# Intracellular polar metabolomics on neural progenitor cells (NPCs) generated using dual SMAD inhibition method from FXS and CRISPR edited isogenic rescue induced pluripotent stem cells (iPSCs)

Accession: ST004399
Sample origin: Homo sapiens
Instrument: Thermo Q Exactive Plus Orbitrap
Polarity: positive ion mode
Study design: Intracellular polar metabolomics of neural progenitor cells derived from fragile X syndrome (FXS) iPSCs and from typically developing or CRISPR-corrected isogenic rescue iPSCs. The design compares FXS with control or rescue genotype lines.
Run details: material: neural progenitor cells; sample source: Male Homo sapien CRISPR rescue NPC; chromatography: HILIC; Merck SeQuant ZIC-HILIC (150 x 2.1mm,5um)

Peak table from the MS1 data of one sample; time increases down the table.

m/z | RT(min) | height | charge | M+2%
112.039 | 11.57 | 4.7e4 | - | -
142.106 | 11.57 | 4.7e4 | - | -
122.086 | 11.57 | 4.5e4 | - | -
88.079 | 11.57 | 4.2e4 | - | -
215.094 | 11.57 | 4.1e4 | - | -
278.247 | 11.57 | 3.9e4 | - | -
272.185 | 11.57 | 3.6e4 | - | -
466.112 | 11.59 | 1.2e5 | - | -
222.112 | 11.59 | 6.3e4 | - | -
300.891 | 11.59 | 5.0e4 | - | -
222.123 | 11.59 | 4.3e4 | - | -
75.058 | 11.59 | 4.1e4 | - | -
185.128 | 11.62 | 4.4e5 | 2 | -
118.082 | 11.62 | 8.8e4 | - | -
189.134 | 11.62 | 5.6e4 | - | -
89.108 | 11.62 | 3.5e4 | - | -
306.075 | 11.64 | 1.3e5 | - | -
197.128 | 11.64 | 1.2e5 | - | -
141.121 | 11.64 | 6.2e4 | - | -
118.092 | 11.64 | 4.2e4 | - | -
91.055 | 11.66 | 1.1e5 | - | -
451.166 | 11.66 | 6.5e4 | - | -
215.157 | 11.66 | 4.3e4 | - | -
357.249 | 11.69 | 3.1e5 | 1 | -
179.129 | 11.69 | 6.6e4 | - | -
168.113 | 11.69 | 5.7e4 | - | -
215.102 | 11.69 | 5.1e4 | - | -
184.097 | 11.69 | 3.9e4 | - | -
193.122 | 11.69 | 3.7e4 | - | -
130.123 | 11.69 | 3.6e4 | - | -
126.091 | 11.71 | 6.7e4 | - | -
148.108 | 11.71 | 5.1e4 | - | -
313.175 | 11.71 | 4.9e4 | - | -
166.064 | 11.71 | 4.1e4 | - | -
212.084 | 11.74 | 6.0e4 | - | -
116.126 | 11.76 | 3.9e4 | - | -
531.970 | 11.76 | 3.9e4 | - | -
118.082 | 11.78 | 8.8e4 | - | -
124.044 | 11.78 | 5.2e4 | - | -
73.085 | 11.78 | 4.6e4 | - | -
